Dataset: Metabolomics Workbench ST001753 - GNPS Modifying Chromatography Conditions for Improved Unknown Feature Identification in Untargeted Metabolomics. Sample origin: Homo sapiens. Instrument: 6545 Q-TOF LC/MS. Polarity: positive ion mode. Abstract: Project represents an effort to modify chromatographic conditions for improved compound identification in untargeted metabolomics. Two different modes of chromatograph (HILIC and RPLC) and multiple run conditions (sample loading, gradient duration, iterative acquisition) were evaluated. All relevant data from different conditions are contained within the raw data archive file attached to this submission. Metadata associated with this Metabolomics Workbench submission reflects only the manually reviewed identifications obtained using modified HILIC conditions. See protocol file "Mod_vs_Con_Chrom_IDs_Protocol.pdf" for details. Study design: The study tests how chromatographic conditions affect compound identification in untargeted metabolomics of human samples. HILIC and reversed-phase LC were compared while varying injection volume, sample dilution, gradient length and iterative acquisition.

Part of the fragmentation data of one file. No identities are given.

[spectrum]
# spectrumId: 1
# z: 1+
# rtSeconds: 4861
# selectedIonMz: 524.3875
60.0816   6 | 85.0281   5 | 104.1070   94 | 111.0450   5 |
184.0722   100 | 506.3580   17

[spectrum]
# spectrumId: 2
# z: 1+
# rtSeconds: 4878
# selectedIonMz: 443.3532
43.0177   9 | 57.0694   10 | 71.0861   8 | 81.0693   18 |
83.0852   16 | 85.1007   12 | 97.0656   9 | 97.0996   11 |
107.0862   16 | 109.1016   10 | 111.1156   20 | 125.0935   8 |
135.1153   8 | 139.0740   11 | 149.0945   7 | 159.0826   9 |
164.1532   9 | 181.1543   8 | 184.0732   17 | 189.1622   8 |
191.1767   7 | 193.1190   8 | 209.1869   11 | 240.2655   10 |
261.2508   11 | 279.2299   17 | 390.3451   9 | 443.3470   100

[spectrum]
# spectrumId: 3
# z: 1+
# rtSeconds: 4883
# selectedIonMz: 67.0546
40.0201   6 | 41.0397   100 | 65.0401   6 | 67.0548   36

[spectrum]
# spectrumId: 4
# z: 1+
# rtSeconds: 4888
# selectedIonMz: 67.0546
41.0395   100 | 60.7270   5 | 65.0385   32 | 67.0518   10

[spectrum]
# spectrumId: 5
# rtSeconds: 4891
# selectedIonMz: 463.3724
44.0496   8 | 69.0701   10 | 81.0698   11 | 89.0603   8 |
97.1007   17 | 109.1014   16 | 123.0810   9 | 132.0545   10 |
135.1163   12 | 161.1335   13 | 163.1500   12 | 181.0810   10 |
184.0679   8 | 211.1314   20 | 275.1950   10 | 279.2259   8 |
347.2903   9 | 364.2618   10 | 383.3323   14 | 401.3387   20 |
403.3538   21 | 413.3337   8 | 417.3782   13 | 423.3202   11 |
431.3488   18 | 445.3247   21 | 445.3609   20 | 463.3664   100

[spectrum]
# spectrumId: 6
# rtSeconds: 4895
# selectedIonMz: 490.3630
100.1121   7 | 159.1153   6 | 211.1302   42 | 237.1450   10 |
239.1601   100 | 240.1634   4 | 275.1958   25 | 303.2245   6 |
322.2407   4 | 437.3425   4 | 490.3578   38

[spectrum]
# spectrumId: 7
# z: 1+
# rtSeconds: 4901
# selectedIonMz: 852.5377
86.0971   7 | 87.0989   2 | 104.0523   1 | 184.0729   12 |
370.1715   2 | 378.2401   1 | 450.2747   1 | 473.2852   1 |
501.1094   1 | 652.3918   3 | 669.4666   10 | 670.8361   1 |
696.4141   1 | 793.4603   22 | 794.4543   2 | 816.5158   1 |
820.6953   2 | 834.5305   2 | 852.5347   100

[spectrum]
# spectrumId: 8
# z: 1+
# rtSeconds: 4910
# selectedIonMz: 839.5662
97.0992   4 | 104.1044   4 | 184.0720   100 | 185.0702   8 |
467.2625   5 | 522.3282   5 | 651.4359   4 | 655.4895   4 |
656.4950   5 | 780.4857   11 | 781.4958   6 | 803.5394   70 |
804.5524   8 | 821.5525   61 | 822.5624   13 | 824.8616   9 |
839.5618   95

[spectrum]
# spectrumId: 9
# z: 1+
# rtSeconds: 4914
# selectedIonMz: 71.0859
41.0459   100 | 43.0241   5 | 43.0617   36 | 50.0215   14

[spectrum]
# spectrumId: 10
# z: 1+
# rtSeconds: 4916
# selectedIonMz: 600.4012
86.1158   7 | 104.1273   100 | 105.1296   5 | 541.3425   79 |
542.3419   11

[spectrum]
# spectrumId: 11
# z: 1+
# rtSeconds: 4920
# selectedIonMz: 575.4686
57.0873   29 | 67.0720   27 | 69.0879   28 | 81.0888   56 |
83.0693   13 | 95.1040   16 | 97.1214   21 | 121.1208   18 |
123.1375   20 | 137.1536   28 | 139.1321   46 | 171.1206   12 |
181.1432   14 | 185.1391   38 | 209.1720   16 | 277.2354   17 |
279.2508   58 | 281.2612   13 | 389.3643   18 | 401.3586   23 |
456.2847   13 | 461.3804   26 | 461.4028   15 | 487.3957   12 |
511.4709   20 | 521.4455   19 | 539.4608   31 | 557.4703   100

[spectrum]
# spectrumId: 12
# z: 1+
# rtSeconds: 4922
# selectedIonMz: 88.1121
41.0532   8 | 42.0481   6 | 43.0694   100 | 55.9510   22 |
58.9497   7 | 59.9463   46

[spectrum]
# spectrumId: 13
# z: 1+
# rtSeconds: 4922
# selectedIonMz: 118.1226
44.0650   100 | 45.0488   47 | 58.0820   36 | 59.0898   22 |
72.0985   84 | 72.9518   6 | 76.9515   6 | 85.9649   4 |
100.1313   43

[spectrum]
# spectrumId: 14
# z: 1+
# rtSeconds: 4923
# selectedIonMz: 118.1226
44.0650   100 | 45.0493   37 | 58.0821   38 | 59.0897   26 |
72.0986   89 | 76.9500   7 | 100.1306   33

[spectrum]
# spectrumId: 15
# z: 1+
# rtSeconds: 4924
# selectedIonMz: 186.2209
41.0549   46 | 44.0737   4 | 57.0868   100 | 84.9768   5 |
96.0636   6

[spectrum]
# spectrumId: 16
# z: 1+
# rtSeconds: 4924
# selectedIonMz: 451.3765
57.0872   7 | 62.0777   10 | 67.0716   13 | 71.1039   7 |
81.0892   22 | 83.1042   8 | 95.1050   25 | 109.1206   10 |
121.0852   7 | 121.1213   9 | 123.1369   7 | 147.1393   8 |
161.1523   10 | 167.1301   7 | 175.1706   7 | 177.1849   7 |
263.2581   19 | 293.2646   9 | 301.2711   7 | 321.3034   8 |
387.3786   10 | 391.3762   16 | 397.3655   14 | 401.3566   7 |
405.3901   36 | 415.3740   100 | 416.3768   11 | 433.3836   16

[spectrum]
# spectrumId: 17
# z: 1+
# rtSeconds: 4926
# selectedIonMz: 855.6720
184.0787   17 | 465.3949   100 | 466.3952   8

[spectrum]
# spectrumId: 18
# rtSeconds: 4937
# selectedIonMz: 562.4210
104.1071   26 | 184.0714   4 | 281.1711   8 | 283.1870   83 |
339.2495   8 | 562.4160   100

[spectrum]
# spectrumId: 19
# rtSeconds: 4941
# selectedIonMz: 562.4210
104.1072   22 | 281.1721   7 | 283.1862   77 | 339.2493   5 |
545.4182   3 | 562.4156   100

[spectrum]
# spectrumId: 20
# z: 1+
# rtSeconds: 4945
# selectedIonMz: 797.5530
184.0718   100 | 185.0736   20 | 647.4065   14 | 739.4275   6 |
779.5381   70 | 780.5414   10 | 797.5466   68

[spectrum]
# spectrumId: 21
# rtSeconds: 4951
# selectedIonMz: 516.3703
176.9922   7 | 235.1301   5 | 237.1455   42 | 239.1607   100 |
247.1666   10 | 265.1752   9 | 266.1778   5 | 274.1849   5 |
292.1925   6 | 293.2104   10 | 301.2120   31 | 303.2278   10 |
304.2314   6 | 321.2387   23 | 455.2870   6 | 473.2979   57 |
474.3026   10 | 516.3704   83

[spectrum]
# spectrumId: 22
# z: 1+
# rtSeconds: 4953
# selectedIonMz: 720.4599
84.0650   5 | 120.9658   4 | 127.0520   6 | 184.0733   100 |
185.0750   8 | 193.1935   5 | 219.1734   6 | 339.2839   6 |
433.3606   5 | 439.2653   4 | 441.2383   18 | 459.2476   64 |
460.2474   4 | 502.2897   63 | 639.5915   4 | 661.3852   5 |
720.4576   81

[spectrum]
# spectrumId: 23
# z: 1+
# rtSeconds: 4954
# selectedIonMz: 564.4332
46.0653   2 | 69.0692   1 | 85.0271   2 | 134.0251   3 |
281.1739   2 | 283.1866   28 | 284.1906   18 | 340.2527   1 |
383.2911   2 | 389.3405   1 | 431.3471   1 | 518.3657   1 |
529.4207   1 | 546.3604   2 | 547.4363   1 | 564.4304   100

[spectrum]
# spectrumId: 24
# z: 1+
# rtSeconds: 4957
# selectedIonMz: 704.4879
184.0720   100 | 588.1312   4 | 645.4016   5 | 704.4852   73

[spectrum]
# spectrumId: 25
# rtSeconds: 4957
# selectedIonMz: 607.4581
71.0858   6 | 82.0719   4 | 88.1121   8 | 93.0292   5 |
121.0983   6 | 130.1588   5 | 149.1339   6 | 171.0954   4 |
261.2161   11 | 277.2142   8 | 279.2291   11 | 313.2695   6 |
327.2685   4 | 335.2176   5 | 355.2156   6 | 356.2184   5 |
429.3357   5 | 431.3815   5 | 485.2911   5 | 507.4144   6 |
537.4200   5 | 545.4501   6 | 555.4413   8 | 571.4280   6 |
573.4514   6 | 589.4578   9 | 589.5118   5 | 607.4493   100

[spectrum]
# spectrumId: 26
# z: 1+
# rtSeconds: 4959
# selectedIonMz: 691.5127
97.0629   2 | 100.1109   19 | 118.0697   1 | 175.1152   3 |
184.0743   5 | 186.0779   3 | 233.1508   2 | 249.1106   1 |
262.0667   2 | 281.1508   1 | 323.1547   1 | 410.2723   1 |
411.2713   5 | 453.8126   3 | 482.3750   1 | 493.3280   2 |
504.3186   2 | 507.3667   2 | 523.3743   1 | 547.3703   2 |
579.4362   2 | 597.4310   4 | 628.4526   3 | 632.4031   2 |
635.1698   2 | 656.3809   2 | 674.2769   2 | 691.5115   100

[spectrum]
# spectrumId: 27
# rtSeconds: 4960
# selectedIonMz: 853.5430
71.0708   1 | 83.0853   1 | 86.0976   3 | 87.1040   2 |
184.0720   19 | 303.2256   1 | 333.0387   2 | 418.1280   1 |
530.3416   2 | 598.4502   2 | 624.3310   2 | 669.4689   3 |
670.4682   13 | 671.4798   3 | 793.4531   4 | 794.4633   31 |
795.4771   14 | 799.3742   1 | 835.5409   2 | 836.5430   3 |
853.5381   100

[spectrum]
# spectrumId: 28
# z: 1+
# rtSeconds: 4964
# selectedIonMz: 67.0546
41.0395   100 | 65.0399   19 | 67.0541   23

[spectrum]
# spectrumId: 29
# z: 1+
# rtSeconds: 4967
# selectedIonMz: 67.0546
40.0191   26 | 41.0392   100 | 65.0376   18 | 67.0547   39

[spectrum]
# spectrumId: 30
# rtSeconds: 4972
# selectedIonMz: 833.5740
60.0809   2 | 184.0723   55 | 185.0748   5 | 496.3387   3 |
595.3809   2 | 635.3984   3 | 651.4525   5 | 774.4348   4 |
775.4461   10 | 815.5616   10 | 816.2604   2 | 833.5714   100

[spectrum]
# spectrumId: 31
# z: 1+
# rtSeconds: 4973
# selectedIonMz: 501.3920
69.0694   7 | 71.0860   5 | 95.0855   7 | 119.0849   10 |
145.0991   5 | 175.1460   4 | 177.1591   4 | 184.0703   5 |
185.1339   5 | 199.1463   5 | 245.1522   6 | 249.1805   5 |
251.2000   8 | 257.2301   5 | 261.1801   5 | 263.1960   5 |
267.2127   8 | 278.1761   7 | 279.2347   6 | 307.1891   6 |
325.2176   7 | 331.2605   4 | 355.2638   7 | 359.2866   5 |
417.3048   5 | 465.3668   12 | 483.3732   11 | 501.3913   100

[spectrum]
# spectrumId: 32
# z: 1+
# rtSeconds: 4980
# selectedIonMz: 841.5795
184.0730   100 | 185.0768   15 | 673.4215   10 | 805.5568   75 |
806.5596   10 | 823.5637   52 | 824.5711   13 | 841.5781   38

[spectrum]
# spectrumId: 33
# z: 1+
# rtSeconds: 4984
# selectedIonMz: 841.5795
125.0014   5 | 184.0715   100 | 185.0753   26 | 186.0762   5 |
210.1126   9 | 451.3629   5 | 459.3780   4 | 673.4323   6 |
782.5088   4 | 805.5567   95 | 806.5640   9 | 809.3700   6 |
823.5650   97 | 824.5746   9 | 841.5798   35

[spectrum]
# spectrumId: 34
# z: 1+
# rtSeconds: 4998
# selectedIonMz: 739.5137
44.0501   19 | 148.1091   6 | 165.0895   100 | 166.0933   30 |
184.0742   11 | 310.1396   73 | 311.1437   42 | 556.4717   5 |
680.4645   4 | 739.5121   68

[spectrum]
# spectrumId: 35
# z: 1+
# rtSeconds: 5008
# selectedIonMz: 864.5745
88.1107   3 | 116.1411   2 | 146.9766   2 | 184.0722   38 |
185.0723   3 | 231.2118   2 | 238.1453   2 | 446.2208   2 |
455.2512   2 | 593.2774   2 | 599.4132   2 | 661.4138   2 |
681.5057   11 | 696.4567   3 | 805.4939   12 | 806.4581   3 |
828.5482   21 | 829.5464   4 | 831.9139   2 | 836.0065   2 |
846.5645   24 | 847.5478   2 | 864.5672   100

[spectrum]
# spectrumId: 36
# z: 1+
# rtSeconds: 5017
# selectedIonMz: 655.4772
60.0815   15 | 86.0952   11 | 89.0613   3 | 146.9787   6 |
184.0725   7 | 205.1070   3 | 210.0841   3 | 243.0683   3 |
250.1051   3 | 327.2260   3 | 342.1586   5 | 429.7599   3 |
432.4101   3 | 472.4116   17 | 473.4137   4 | 555.4603   3 |
596.4022   64 | 597.4073   8 | 655.4717   100

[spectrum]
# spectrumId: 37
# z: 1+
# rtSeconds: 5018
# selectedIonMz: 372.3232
57.0689   2 | 69.0710   3 | 73.0456   4 | 83.0854   14 |
84.9864   2 | 100.1132   2 | 114.0646   3 | 128.9596   3 |
159.0622   4 | 163.0204   4 | 163.0727   8 | 176.0791   3 |
192.9372   4 | 201.1619   4 | 225.0968   7 | 234.8454   1 |
267.9847   3 | 283.1073   2 | 326.2066   2 | 340.0371   2 |
352.1628   3 | 354.2838   1 | 355.1696   3 | 372.3231   100

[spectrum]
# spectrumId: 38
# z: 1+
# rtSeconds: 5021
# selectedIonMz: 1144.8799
165.0898   76 | 166.0924   5 | 429.3721   59 | 430.3713   8 |
548.3743   7 | 549.3742   5 | 550.3897   100 | 551.3915   7 |
552.3884   6

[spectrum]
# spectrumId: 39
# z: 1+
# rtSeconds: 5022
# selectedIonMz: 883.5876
86.0945   3 | 184.0726   15 | 251.1473   1 | 290.9140   1 |
369.1838   1 | 453.3279   1 | 574.3603   1 | 600.1452   1 |
624.3708   1 | 684.6688   1 | 699.5182   1 | 700.5162   7 |
791.3805   3 | 810.5043   2 | 814.5464   1 | 823.5114   3 |
824.5113   19 | 825.4567   1 | 825.5200   4 | 833.5587   2 |
847.5492   2 | 848.5569   3 | 863.4612   1 | 865.5746   5 |
866.5886   6 | 883.5832   100

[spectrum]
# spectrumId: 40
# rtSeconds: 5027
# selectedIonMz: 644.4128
73.0639   3 | 74.0963   2 | 100.1107   3 | 127.1442   2 |
184.0728   9 | 192.0251   3 | 252.0397   3 | 275.0710   2 |
330.1610   2 | 346.2232   3 | 348.1739   3 | 364.1670   4 |
364.2321   6 | 366.2449   2 | 391.3462   2 | 454.2893   3 |
513.3471   2 | 530.2617   2 | 537.2352   2 | 572.7961   2 |
608.3723   2 | 612.4302   2 | 613.4423   15 | 626.3901   2 |
626.4609   12 | 627.4712   3 | 642.3928   7 | 644.4069   100

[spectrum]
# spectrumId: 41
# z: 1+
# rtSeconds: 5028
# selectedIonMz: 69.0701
41.0388   100 | 41.2875   5 | 53.0389   33 | 65.0384   9

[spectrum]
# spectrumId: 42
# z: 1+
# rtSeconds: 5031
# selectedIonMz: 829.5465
86.0955   5 | 87.1018   2 | 125.0015   2 | 161.1158   3 |
184.0730   31 | 185.0738   13 | 186.2173   2 | 240.1739   2 |
364.2590   3 | 442.2382   3 | 453.2376   2 | 499.3350   2 |
549.4091   3 | 607.3401   2 | 628.4617   3 | 670.4774   3 |
725.5467   4 | 728.4763   3 | 769.4517   2 | 770.4692   4 |
783.7236   2 | 793.5519   6 | 794.5563   2 | 811.5214   3 |
811.5651   3 | 812.5161   3 | 817.7385   3 | 829.5425   100

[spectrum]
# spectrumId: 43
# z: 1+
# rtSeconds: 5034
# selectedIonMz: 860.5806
86.0973   21 | 102.1296   4 | 124.9980   8 | 184.0724   100 |
336.2052   4 | 362.2795   5 | 677.4751   10 | 678.4783   6 |
742.5012   7 | 743.5002   6 | 801.4736   38 | 824.5752   5 |
825.5771   5 | 842.5903   25 | 843.5925   6

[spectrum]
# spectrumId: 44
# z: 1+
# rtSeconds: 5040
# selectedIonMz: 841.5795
184.0722   100 | 185.0769   22 | 713.4869   4 | 805.5543   32 |
806.5700   32 | 823.5640   43 | 824.5733   29 | 841.5747   48

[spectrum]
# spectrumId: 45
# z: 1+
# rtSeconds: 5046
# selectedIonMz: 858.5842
104.1092   4 | 184.0728   87 | 186.0759   4 | 740.4908   4 |
799.4438   11 | 840.5770   19 | 841.5616   4 | 858.5784   100

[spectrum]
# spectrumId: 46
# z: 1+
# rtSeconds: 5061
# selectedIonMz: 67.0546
40.0187   7 | 41.0390   100 | 51.0230   5 | 65.0381   32 |
67.0546   37

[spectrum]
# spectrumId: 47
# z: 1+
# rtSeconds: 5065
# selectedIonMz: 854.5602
162.0785   1 | 184.0721   13 | 219.1152   1 | 339.3390   1 |
341.2982   1 | 364.2624   1 | 447.3494   1 | 461.3865   1 |
627.2456   1 | 671.4827   1 | 726.4282   1 | 795.4990   1 |
804.5451   2 | 810.5510   1 | 822.5505   2 | 836.5404   2 |
837.5407   1 | 854.5559   100

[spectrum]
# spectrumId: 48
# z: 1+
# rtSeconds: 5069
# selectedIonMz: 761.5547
184.0723   100 | 185.0751   14 | 621.4911   4 | 743.5401   95 |
744.5435   8 | 761.5624   4

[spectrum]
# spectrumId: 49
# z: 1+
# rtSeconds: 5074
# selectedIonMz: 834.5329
86.0983   7 | 104.1056   2 | 123.0805   2 | 179.1045   2 |
184.0727   31 | 185.0777   2 | 220.1738   2 | 262.2493   2 |
281.2641   3 | 491.4560   3 | 585.4787   2 | 651.4569   11 |
652.4479   2 | 742.4572   2 | 775.4501   42 | 776.4527   4 |
802.5150   3 | 816.5119   10 | 816.5754   4 | 834.5273   100

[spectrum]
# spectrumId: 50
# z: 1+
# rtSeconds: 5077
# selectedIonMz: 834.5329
86.0952   2 | 104.1073   6 | 184.0714   35 | 185.0727   3 |
313.2646   1 | 344.1182   2 | 407.2294   2 | 491.4596   7 |
492.4817   3 | 496.4283   2 | 500.3032   3 | 521.3456   2 |
562.4536   3 | 574.2457   4 | 604.3499   4 | 627.8977   2 |
651.4565   7 | 653.4657   2 | 710.3677   3 | 746.4407   2 |
775.4482   37 | 775.9716   2 | 776.4685   5 | 802.5272   6 |
816.5195   13 | 816.5869   3 | 817.4860   2 | 834.5318   100

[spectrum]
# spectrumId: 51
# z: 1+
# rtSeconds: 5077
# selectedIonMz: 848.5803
104.1059   7 | 184.0727   95 | 789.5021   8 | 821.0089   4 |
830.5626   39 | 848.5786   100
